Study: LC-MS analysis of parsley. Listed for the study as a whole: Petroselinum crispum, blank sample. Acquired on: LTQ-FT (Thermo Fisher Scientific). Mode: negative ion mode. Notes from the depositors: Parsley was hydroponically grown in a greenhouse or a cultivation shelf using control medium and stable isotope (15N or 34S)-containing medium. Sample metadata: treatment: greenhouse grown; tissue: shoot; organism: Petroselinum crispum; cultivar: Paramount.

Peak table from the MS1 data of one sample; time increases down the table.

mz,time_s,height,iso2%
329.0877,1644,3.1e4,-
693.2569,1644,1.5e4,-
773.3329,1644,1.3e4,-
398.1378,1644,9.7e3,-
464.1409,1644,9.6e3,-
477.1253,1647,8.8e4,-
363.1660,1647,3.7e4,-
429.1626,1647,3.7e4,-
383.1556,1647,2.5e4,-
489.1830,1647,1.1e4,-
795.2376,1650,2.0e4,-
659.2758,1654,6.3e4,-
691.2656,1654,4.7e4,-
432.1444,1654,1.7e4,-
592.2168,1654,1.0e4,-
427.1455,1654,9.4e3,-
475.1470,1658,3.3e4,-
464.0968,1658,1.3e4,-
341.0935,1658,1.2e4,-
725.2568,1658,9.9e3,-
397.1351,1662,6.3e4,-
283.0687,1662,3.3e4,-
511.2028,1665,4.1e4,-
562.1186,1665,3.9e4,-
234.0985,1665,1.4e4,-
507.1713,1677,4.9e4,-
350.1454,1677,4.8e4,-
553.1776,1677,3.7e4,-
712.2479,1677,3.5e4,-
601.2179,1677,2.9e4,-
745.2273,1677,1.9e4,-
951.2951,1677,1.7e4,-
394.0815,1677,1.1e4,-
237.0440,1679,9.3e4,-
681.1727,1679,8.3e4,16
348.0758,1679,7.9e4,-
792.2038,1679,3.2e4,-
633.2062,1679,2.6e4,-
697.1601,1679,1.0e4,-
395.1558,1683,1.1e5,-
